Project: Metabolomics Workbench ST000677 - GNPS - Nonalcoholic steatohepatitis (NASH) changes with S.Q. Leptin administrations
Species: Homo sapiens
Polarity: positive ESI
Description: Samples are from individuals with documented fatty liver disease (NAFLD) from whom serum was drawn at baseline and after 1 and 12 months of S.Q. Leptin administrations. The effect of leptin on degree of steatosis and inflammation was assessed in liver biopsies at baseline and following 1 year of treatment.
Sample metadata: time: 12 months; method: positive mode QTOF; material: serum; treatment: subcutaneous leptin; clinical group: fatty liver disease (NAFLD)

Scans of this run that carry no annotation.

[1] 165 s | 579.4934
peaks = [(59.0642, 17), (300.1940, 16), (301.1406, 1000), (301.2293, 13), (309.2049, 13), (523.3549, 13), (543.4753, 51), (544.4598, 11), (561.4876, 172), (579.4929, 527)]

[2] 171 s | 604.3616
peaks = [(74.0980, 91), (119.0820, 17), (184.0694, 17), (185.0713, 12), (323.2747, 182), (324.2756, 139), (325.2737, 110), (326.2675, 69), (326.2827, 28), (455.3347, 26), (463.3356, 33), (463.3583, 20), (531.2560, 74), (531.2782, 64), (531.2888, 14), (559.2715, 43), (563.2723, 29), (579.9857, 29), (586.4584, 15), (587.3679, 15), (587.4108, 22), (604.3623, 1000)]

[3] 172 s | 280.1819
peaks = [(57.0724, 11), (93.0337, 12), (121.0281, 46), (122.0318, 42), (149.0230, 1000), (150.0265, 960), (205.0866, 59), (206.0890, 165)]

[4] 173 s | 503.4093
peaks = [(59.0622, 15), (88.1115, 16), (133.0999, 12), (151.1511, 17), (175.1553, 32), (223.1873, 41), (225.1238, 16), (225.1980, 16), (299.1903, 12), (301.1404, 6), (323.2375, 28), (355.2815, 20), (383.2513, 34), (439.3826, 29), (449.3749, 22), (457.4230, 22), (467.3792, 60), (485.3885, 130), (485.4183, 30), (486.3444, 76), (503.4070, 1000)]

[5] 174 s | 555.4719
peaks = [(59.0626, 122), (88.1138, 16), (223.0591, 16), (224.0721, 22), (267.0042, 19), (268.0054, 15), (281.0548, 21), (282.0546, 37), (298.0829, 26), (327.2069, 24), (328.2212, 24), (342.0143, 19), (355.0686, 35), (356.0626, 107), (371.1031, 87), (372.0963, 111), (420.1756, 27), (538.1714, 24), (538.4122, 21), (538.4445, 31), (539.2850, 31), (555.4695, 1000)]

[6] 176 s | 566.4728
peaks = [(104.1069, 37), (184.0749, 254), (251.1922, 82), (277.2188, 68), (279.2307, 83), (389.3642, 59), (407.3361, 52), (449.3842, 47), (485.4218, 41), (492.3236, 37), (492.3532, 105), (495.4151, 153), (510.3546, 1000), (513.4213, 100), (521.4156, 34), (531.3275, 34), (531.4396, 621), (548.3928, 35), (548.4242, 52), (549.3533, 52), (549.4551, 581), (566.4680, 270)]

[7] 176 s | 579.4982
peaks = [(59.0628, 45), (171.1028, 11), (185.1155, 12), (245.2308, 12), (279.2212, 13), (301.1405, 1000), (377.3738, 10), (421.3678, 14), (534.2938, 11), (543.4737, 59), (561.4893, 178), (577.6503, 11)]

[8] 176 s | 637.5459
peaks = [(59.0619, 113), (147.1164, 40), (337.0230, 90), (356.2112, 42), (357.2150, 57), (359.2206, 39), (393.0813, 62), (469.1134, 33), (525.1812, 279), (577.3520, 46), (581.2440, 824), (620.4631, 57), (620.5137, 26), (635.2513, 31), (635.4986, 22), (637.5430, 1000)]

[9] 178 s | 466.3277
peaks = [(59.0635, 7), (89.0602, 10), (133.0874, 18), (155.0065, 8), (239.1517, 35), (271.2367, 6), (279.2291, 6), (289.2095, 7), (294.3125, 227), (307.1871, 7), (312.3264, 119), (385.3398, 8), (392.2872, 18), (403.3559, 75), (413.3410, 45), (431.3503, 101), (431.3791, 18), (448.3196, 104), (448.4391, 6), (449.3682, 75), (449.3980, 12), (466.3239, 1000)]

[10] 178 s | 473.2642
peaks = [(59.0634, 171), (88.1176, 9), (195.0702, 9), (413.2629, 9), (420.3914, 69), (438.4010, 24), (456.4079, 19), (473.2643, 1000)]

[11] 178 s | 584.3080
peaks = [(159.0804, 141), (175.0166, 54), (219.1752, 63), (231.0796, 30), (251.2040, 17), (253.1311, 31), (269.2112, 52), (279.2340, 18), (301.1459, 68), (483.1845, 68), (485.4215, 31), (513.4324, 24), (513.4628, 16), (521.4521, 49), (531.4365, 32), (539.2578, 596), (549.4377, 124), (549.4652, 100), (567.4273, 25), (567.4517, 74), (567.4727, 158), (584.3138, 1000)]

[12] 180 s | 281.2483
peaks = [(55.0558, 13), (67.0584, 23), (69.0702, 14), (81.0711, 29), (97.1018, 13), (121.0302, 40), (122.0311, 26), (123.0333, 27), (123.1186, 20), (133.1005, 16), (141.1289, 14), (149.0227, 558), (150.0260, 737), (151.0277, 1000), (151.1149, 13), (175.1464, 14), (205.0818, 29), (206.0902, 88), (207.0896, 167), (245.2280, 53), (263.2359, 47), (281.2487, 185)]

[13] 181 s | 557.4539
peaks = [(208.0414, 29), (223.0638, 29), (225.0625, 28), (226.0686, 23), (266.9861, 28), (269.0001, 38), (269.9990, 32), (284.0513, 28), (356.0614, 36), (357.0691, 76), (358.0723, 119), (372.0957, 97), (373.1018, 115), (374.1025, 195), (521.4323, 33), (539.4476, 73), (539.4755, 29), (540.1542, 64), (540.1721, 22), (540.2627, 134), (540.4314, 26), (557.4541, 1000)]

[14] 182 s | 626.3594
peaks = [(59.0647, 37), (88.1118, 105), (167.0653, 31), (301.2713, 17), (341.0061, 26), (346.2539, 71), (359.3059, 18), (433.3483, 65), (433.3706, 167), (555.4251, 22), (566.2529, 34), (566.3638, 57), (573.4867, 131), (591.4578, 157), (608.5170, 47), (609.3875, 224), (609.4299, 47), (609.4587, 71), (609.4857, 77), (619.4949, 95), (619.5300, 48), (626.3622, 1000)]

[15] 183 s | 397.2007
peaks = [(59.0632, 11), (95.0878, 57), (105.0729, 60), (119.0261, 119), (119.0870, 1000), (133.0613, 59), (135.0808, 85), (149.0191, 89), (157.1030, 73), (207.1007, 63), (249.1444, 46), (263.1248, 497), (338.9839, 80), (365.3020, 56), (379.3643, 255)]

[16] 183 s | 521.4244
peaks = [(59.0621, 255), (223.1681, 284), (229.1535, 96), (277.2151, 106), (279.2261, 159), (280.2418, 133), (349.2989, 89), (349.3128, 267), (355.2547, 90), (391.3408, 94), (391.3539, 92), (405.3645, 128), (461.3312, 272), (461.3873, 136), (468.3891, 593), (485.3917, 471), (486.3966, 105), (503.3333, 178), (503.3999, 889), (503.4342, 366), (504.3076, 107), (504.4153, 1000)]

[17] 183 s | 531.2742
peaks = [(91.0538, 6), (117.0700, 6), (119.0855, 416), (133.0645, 83), (135.0789, 9), (157.1001, 7), (199.1085, 7), (217.1179, 7), (235.1466, 25), (237.1624, 9), (243.1002, 14), (261.1109, 10), (263.1265, 72), (277.1035, 7), (279.1212, 11), (307.1171, 47), (397.1998, 102), (411.1793, 72), (529.5775, 8), (531.2720, 1000)]

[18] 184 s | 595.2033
peaks = [(59.0610, 57), (279.2277, 114), (280.2294, 37), (317.1167, 217), (391.3480, 48), (392.3600, 51), (405.3712, 48), (406.3695, 48), (450.3576, 24), (478.3881, 26), (523.4539, 33), (524.4515, 112), (535.1091, 26), (535.3586, 65), (541.4769, 32), (542.4705, 95), (559.4680, 301), (560.4729, 1000), (577.4605, 79), (577.4825, 214), (578.4859, 500), (595.2015, 335)]

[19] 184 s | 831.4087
peaks = [(301.1400, 136), (553.2516, 1000), (769.4302, 13), (771.3889, 11), (831.4088, 310)]

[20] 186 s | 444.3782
peaks = [(59.0625, 210), (185.1179, 92), (199.1671, 19), (265.2498, 22), (301.1504, 48), (310.2205, 63), (311.2964, 36), (324.2236, 31), (345.3547, 38), (363.3049, 20), (363.3618, 67), (381.3676, 86), (381.3820, 20), (391.3566, 75), (408.3671, 21), (408.4012, 38), (409.3670, 183), (427.2969, 32), (427.3383, 21), (427.3679, 43), (427.3864, 50), (444.3786, 1000)]

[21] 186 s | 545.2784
peaks = [(59.0638, 14), (119.0852, 23), (144.9488, 22), (165.0340, 45), (183.0418, 137), (184.0734, 11), (229.0014, 314), (247.1747, 16), (273.1789, 17), (295.2149, 10), (321.2356, 43), (321.2531, 16), (379.1068, 153), (417.1630, 21), (433.7724, 13), (435.1680, 1000), (443.0651, 17), (485.3021, 27), (545.2771, 702)]

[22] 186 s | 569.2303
peaks = [(59.0670, 6), (119.0879, 11), (279.2426, 16), (280.2357, 20), (301.1430, 10), (418.3878, 24), (465.2528, 19), (487.2325, 26), (498.4414, 42), (509.2192, 40), (509.3474, 13), (515.4128, 9), (516.4178, 13), (516.4483, 101), (533.4606, 41), (534.4357, 9), (534.4622, 184), (551.4693, 28), (552.4777, 146), (569.2260, 1000)]

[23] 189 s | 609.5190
peaks = [(59.0624, 543), (149.0251, 150), (277.2101, 132), (278.2131, 147), (301.1447, 196), (302.1432, 480), (303.1439, 169), (324.2301, 246), (329.2404, 432), (330.2449, 341), (331.2498, 294), (385.3046, 156), (433.3607, 147), (528.4380, 155), (546.4763, 261), (573.4673, 253), (574.4404, 225), (574.4633, 317), (574.4990, 679), (591.4412, 364), (591.4779, 207), (592.4879, 1000)]

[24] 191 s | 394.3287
peaks = [(71.0877, 9), (83.0839, 5), (125.1273, 21), (149.0175, 35), (150.0188, 13), (151.0309, 9), (169.0412, 19), (195.1239, 38), (227.1992, 6), (263.1616, 24), (310.3056, 6), (310.3167, 39), (320.3159, 26), (353.3124, 128), (376.2758, 28), (376.3552, 43), (377.3101, 21), (377.3221, 14), (394.3264, 1000)]

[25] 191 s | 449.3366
peaks = [(59.0620, 290), (104.9931, 80), (137.0188, 16), (307.2350, 14), (307.2539, 31), (315.2247, 54), (348.2728, 12), (367.2223, 12), (367.2805, 958), (389.2563, 196), (389.2749, 40), (403.3701, 14), (405.2649, 22), (407.2689, 19), (413.3529, 20), (431.3524, 25), (431.3820, 13), (432.3488, 13), (449.3424, 1000)]

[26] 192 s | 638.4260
peaks = [(59.0620, 128), (184.0728, 5), (287.2286, 8), (305.2515, 6), (323.2630, 7), (509.1828, 5), (526.2016, 10), (578.3500, 25), (582.2344, 10), (582.2733, 20), (585.5020, 8), (603.4164, 6), (603.4823, 10), (603.5087, 6), (621.2896, 19), (621.3144, 10), (621.3430, 11), (621.4908, 15), (621.5304, 13), (638.4252, 1000)]

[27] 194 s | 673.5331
peaks = [(329.2410, 1000), (367.2775, 198), (389.2596, 58), (613.5055, 19), (673.5330, 717)]

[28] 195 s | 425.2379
peaks = [(80.9494, 102), (149.0229, 21), (272.1206, 19), (307.2303, 15), (307.2576, 15), (323.2246, 293), (324.2293, 1000), (341.2369, 48), (342.2446, 51), (343.1907, 89), (365.2536, 28), (365.3021, 28), (367.2726, 73), (367.2897, 143), (383.2433, 40), (384.2150, 43), (384.2440, 113), (384.2624, 131), (390.3462, 40), (407.3447, 38), (407.3905, 24), (425.2390, 347)]

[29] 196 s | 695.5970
peaks = [(59.0648, 12), (329.2385, 16), (350.3004, 20), (351.3072, 1000), (355.2224, 11), (580.5400, 112), (601.4800, 11), (635.4566, 174), (635.5023, 11), (637.4013, 32), (695.5975, 414)]

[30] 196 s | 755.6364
peaks = [(59.0625, 45), (219.1748, 8), (329.2405, 87), (367.2809, 6), (411.2426, 194), (411.3298, 11), (443.2668, 8), (471.2635, 30), (613.4534, 9), (637.4066, 7), (657.4233, 8), (695.3458, 11), (695.4263, 30), (695.4857, 37), (695.5082, 61), (696.3783, 9), (696.4404, 16), (711.5095, 15), (737.4965, 7), (738.3917, 10), (755.6312, 1000)]

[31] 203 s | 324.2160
peaks = [(87.0452, 18), (101.0611, 13), (121.0283, 18), (149.0235, 1000), (205.0841, 476), (279.0967, 139), (279.1587, 754), (279.1846, 32), (289.1687, 54), (305.8639, 33), (307.2094, 22)]

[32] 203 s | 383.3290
peaks = [(59.0622, 5), (81.0765, 6), (119.0809, 11), (121.1017, 11), (135.1144, 11), (157.1034, 12), (175.1096, 10), (183.1162, 5), (247.2395, 9), (295.2231, 7), (301.1414, 385), (323.2255, 150), (365.3247, 47), (366.3281, 10), (383.3282, 1000)]

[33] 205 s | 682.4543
peaks = [(59.0622, 79), (237.1698, 15), (279.1197, 9), (307.1154, 20), (353.1832, 40), (429.1943, 12), (531.2531, 34), (531.2779, 24), (553.4313, 13), (581.2749, 108), (581.3297, 14), (637.2750, 11), (637.3478, 482), (665.3319, 33), (665.3774, 18), (665.4930, 11), (680.2563, 15), (682.4477, 1000)]

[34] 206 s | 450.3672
peaks = [(59.0627, 1000), (60.0643, 118), (60.0825, 45), (88.1110, 13), (149.0208, 38), (313.2562, 12), (341.3040, 20), (345.2914, 25), (349.2411, 103), (387.3609, 14), (391.2793, 44), (397.3420, 23), (409.2697, 28), (409.3469, 15), (409.3607, 30), (415.3557, 269), (433.1476, 28), (433.3078, 16), (433.3680, 213)]

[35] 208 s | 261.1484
peaks = [(54.9887, 41), (95.0864, 134), (98.9746, 1000), (99.9781, 377), (123.0759, 61), (140.0013, 127), (141.0078, 260), (158.9965, 259), (159.0203, 35), (159.0311, 104), (159.0417, 52), (159.9962, 260), (160.0308, 156), (178.0982, 146), (180.1733, 110), (201.0772, 311), (244.1537, 128), (244.1989, 86)]

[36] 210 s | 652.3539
peaks = [(59.0605, 6), (88.1132, 135), (133.0884, 8), (165.0848, 12), (261.1122, 54), (413.2482, 10), (592.3761, 41), (592.4379, 41), (608.3615, 18), (617.5165, 18), (635.3411, 6), (635.3749, 12), (635.5244, 24), (652.3544, 1000)]

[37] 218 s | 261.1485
peaks = [(98.9772, 1000), (99.9748, 37), (99.9835, 49), (140.0032, 262), (141.0019, 481), (158.9988, 383), (159.0401, 608), (160.0004, 435), (160.0358, 366), (201.0616, 378)]

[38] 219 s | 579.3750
peaks = [(59.0639, 10), (279.2314, 12), (300.2034, 11), (301.1408, 1000), (419.3445, 12), (419.3760, 10), (525.4631, 20), (543.4692, 54), (561.4860, 257)]

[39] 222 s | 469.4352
peaks = [(59.0630, 1000), (88.1133, 447), (349.2472, 941), (406.3583, 169), (406.3703, 338), (409.2299, 396), (411.3483, 284), (416.3500, 114), (433.3282, 194), (433.3806, 486), (434.3543, 175), (434.3801, 856), (434.4060, 331), (451.3501, 119), (451.4175, 178), (452.3987, 198), (452.4212, 238)]

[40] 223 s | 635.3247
peaks = [(59.0630, 22), (163.1115, 24), (219.1718, 48), (223.0531, 9), (241.1925, 9), (271.2075, 5), (279.1127, 15), (335.1838, 7), (355.2211, 12), (357.1858, 7), (361.0942, 23), (417.1538, 6), (467.1391, 73), (521.5634, 7), (523.1956, 165), (579.2579, 221), (599.4563, 9), (600.4177, 6), (618.4516, 7), (633.2894, 6), (633.3206, 6), (635.3242, 1000)]

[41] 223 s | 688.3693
peaks = [(105.0707, 52), (149.0237, 125), (167.0344, 51), (185.0969, 31), (279.1681, 38), (280.1604, 71), (285.1668, 57), (391.2821, 229), (392.2873, 216), (393.2846, 159), (411.2012, 31), (431.2299, 199), (465.1797, 32), (483.2021, 49), (511.2489, 90), (549.2625, 141), (551.2827, 432), (625.4034, 31), (652.3881, 50), (653.4653, 57), (671.3384, 438), (688.3688, 1000)]

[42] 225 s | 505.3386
peaks = [(59.0625, 125), (113.1341, 8), (133.0632, 14), (133.0848, 12), (149.0234, 21), (150.0253, 8), (177.1108, 7), (328.2920, 8), (337.2151, 14), (380.8125, 9), (392.2865, 58), (403.3339, 7), (423.3601, 9), (428.3713, 7), (429.3555, 16), (445.3864, 7), (447.3773, 20), (469.4026, 8), (470.3514, 19), (487.4164, 28), (496.8692, 35), (505.3427, 1000)]

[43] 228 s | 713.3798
peaks = [(88.1122, 14), (119.0891, 13), (210.1251, 438), (268.9713, 35), (268.9883, 14), (301.1367, 61), (323.1490, 46), (413.2597, 24), (435.3179, 14), (435.3807, 48), (567.3732, 12), (593.3865, 19), (623.4317, 13), (626.2760, 1000), (653.3233, 22), (677.3470, 13), (696.2308, 10), (696.2568, 10), (696.4424, 17), (696.4650, 34), (713.3832, 410)]

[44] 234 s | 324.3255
peaks = [(57.0710, 6), (86.0994, 13), (87.0494, 6), (149.0226, 273), (156.1369, 6), (205.0866, 104), (263.9593, 6), (263.9776, 7), (279.1040, 5), (279.1567, 240), (289.1599, 9), (289.1865, 8), (307.1865, 17), (307.2598, 13), (324.3256, 1000)]

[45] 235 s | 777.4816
peaks = [(163.1115, 34), (179.1066, 62), (203.1381, 17), (217.1585, 31), (219.1728, 334), (346.1733, 18), (468.2097, 36), (468.2262, 16), (470.2314, 29), (524.2734, 148), (564.3457, 17), (592.2733, 39), (630.3079, 34), (648.3273, 281), (686.3680, 36), (704.3876, 166), (717.3714, 14), (717.4077, 36), (742.4350, 71), (759.4951, 34), (760.4519, 21), (777.4810, 1000)]

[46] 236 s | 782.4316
peaks = [(184.0732, 100), (368.1543, 6), (392.3087, 6), (413.2697, 6), (496.3454, 6), (546.2477, 21), (564.2542, 9), (722.4120, 13), (723.4581, 5), (723.5046, 6), (723.5397, 5), (764.5202, 15), (779.9039, 6), (779.9317, 6), (782.4285, 1000)]

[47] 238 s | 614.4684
peaks = [(177.0903, 125), (245.2227, 63), (263.2357, 80), (279.2335, 24), (281.2501, 315), (299.2559, 90), (302.1510, 24), (317.2695, 269), (335.1257, 53), (336.1288, 51), (341.0153, 20), (419.3589, 22), (551.4995, 25), (561.4745, 72), (561.4966, 38), (579.4344, 21), (579.4905, 166), (597.3030, 41), (597.3631, 44), (597.4310, 33), (597.5060, 258), (614.4672, 1000)]

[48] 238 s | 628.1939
peaks = [(73.0475, 20), (149.0449, 12), (207.0311, 53), (223.0622, 214), (241.0732, 37), (266.9981, 136), (281.0505, 164), (297.0829, 75), (341.0182, 144), (355.0685, 816), (369.9294, 11), (371.0999, 1000), (389.1093, 26), (429.0876, 144), (445.1195, 272), (577.1237, 11), (593.1548, 91), (611.1603, 56), (626.1920, 11), (628.1916, 860)]

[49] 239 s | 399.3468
peaks = [(59.0644, 115), (88.1121, 1000), (101.0595, 95), (111.0433, 137), (129.0568, 165), (175.0098, 62), (199.0746, 233), (250.9826, 125), (255.2017, 57), (256.9536, 63), (256.9619, 158), (296.2977, 210), (299.1596, 177), (317.1170, 508), (336.9164, 65), (338.9687, 276), (338.9954, 152), (381.2971, 69), (381.3232, 192), (381.3454, 146), (382.3366, 339), (382.3731, 254)]

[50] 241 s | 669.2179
peaks = [(59.0626, 163), (184.0793, 13), (219.1722, 730), (278.9606, 12), (279.0920, 34), (279.1296, 25), (279.1693, 15), (279.1992, 15), (335.2513, 17), (391.3271, 37), (413.2733, 49), (540.3083, 27), (596.3529, 51), (596.3781, 178), (606.9894, 23), (609.3350, 20), (609.3807, 29), (611.3822, 11), (651.3740, 24), (652.3895, 24), (652.4101, 18), (669.2144, 1000)]

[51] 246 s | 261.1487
peaks = [(98.9744, 1000), (99.9787, 284), (100.9758, 57), (116.9828, 62), (139.9984, 196), (140.0081, 56), (141.0027, 93), (141.0110, 79), (148.0908, 115), (149.0258, 69), (158.9958, 251), (159.0299, 377), (159.9971, 111), (160.0346, 210), (200.0501, 80), (200.0651, 60), (201.0565, 141), (201.0635, 101), (220.0887, 63), (226.1380, 86), (244.1216, 89), (244.1503, 44)]

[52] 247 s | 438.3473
peaks = [(88.1137, 100), (89.1191, 53), (149.0244, 274), (150.0273, 164), (151.0255, 66), (155.0263, 97), (173.0403, 168), (239.1424, 77), (261.0482, 72), (262.0444, 63), (262.1449, 72), (280.1647, 71), (285.1664, 200), (378.1271, 373), (392.2816, 147), (393.2835, 517), (397.2895, 1000), (403.3109, 89), (403.3644, 73), (420.4122, 68), (421.3624, 152), (438.3425, 800)]

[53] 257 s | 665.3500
peaks = [(119.0854, 115), (129.0578, 10), (133.0638, 79), (235.1491, 29), (237.1634, 148), (249.1297, 10), (251.1455, 12), (279.1227, 52), (291.1245, 12), (307.1101, 22), (411.1792, 76), (413.2018, 21), (429.1927, 64), (441.1902, 48), (531.2744, 21), (545.2564, 39), (603.4215, 19), (603.4396, 21), (605.3930, 21), (605.4269, 50), (629.4384, 29), (665.3449, 1000)]

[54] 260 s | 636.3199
peaks = [(563.2256, 31), (589.2837, 91), (619.2928, 1000), (636.3207, 152)]

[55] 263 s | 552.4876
peaks = [(59.0637, 55), (177.1044, 52), (235.2007, 57), (239.1544, 48), (277.2120, 52), (283.1767, 38), (373.3512, 61), (385.2762, 198), (391.3570, 45), (419.3866, 76), (433.3960, 41), (433.4240, 41), (476.2320, 239), (481.4308, 52), (494.2478, 141), (499.4490, 453), (516.4427, 105), (517.4576, 1000), (534.4516, 97), (535.3353, 66), (535.4148, 218), (535.4635, 705)]

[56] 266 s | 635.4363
peaks = [(59.0620, 340), (59.0675, 251), (184.0746, 279), (199.0836, 126), (245.0805, 364), (301.1410, 217), (355.2128, 270), (417.2601, 219), (449.3471, 152), (575.2684, 214), (575.4022, 129), (575.4469, 386), (599.4749, 175), (603.4625, 176), (603.4989, 132), (617.4269, 311), (617.4810, 178), (618.1914, 355), (618.3546, 178), (618.4242, 1000), (618.4573, 211), (618.5020, 222)]

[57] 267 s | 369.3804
peaks = [(59.0633, 14), (88.1108, 32), (128.9585, 18), (133.0984, 9), (164.9540, 97), (179.1756, 10), (197.8765, 9), (199.9680, 31), (200.9718, 13), (265.9951, 10), (266.9790, 196), (295.3084, 17), (301.1438, 74), (309.1519, 27), (324.3260, 521), (337.2921, 9), (337.3068, 9), (351.2096, 15), (351.2837, 15), (351.3632, 17), (352.2202, 9), (369.3813, 1000)]

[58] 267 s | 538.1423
peaks = [(177.0621, 26), (207.0323, 277), (209.0121, 50), (223.0631, 891), (225.0424, 42), (281.0492, 1000), (283.0321, 32), (297.0797, 281), (299.0452, 31), (299.0623, 222), (397.3798, 38), (417.9675, 31), (462.2460, 41), (480.2548, 98), (503.1102, 70), (503.1263, 26), (503.3907, 81), (519.4434, 26), (519.4546, 44), (521.1133, 576), (521.4670, 35), (538.1426, 901)]

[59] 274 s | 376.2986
peaks = [(81.0688, 9), (88.1107, 9), (256.9561, 61), (267.2576, 39), (341.1884, 53), (341.2718, 26), (341.3077, 264), (359.2288, 40), (359.3109, 153), (359.3537, 45), (376.2993, 1000)]

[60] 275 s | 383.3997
peaks = [(81.0719, 40), (88.1200, 22), (107.0474, 16), (147.1127, 22), (157.1002, 20), (183.1150, 14), (185.1300, 23), (197.1641, 15), (211.1523, 17), (238.1864, 16), (252.1822, 13), (301.1392, 1000), (301.2283, 14), (309.3213, 35), (323.2294, 12), (323.2809, 19), (338.3305, 24), (365.2883, 20), (365.3126, 38), (365.3409, 15), (366.3619, 20), (383.3987, 297)]
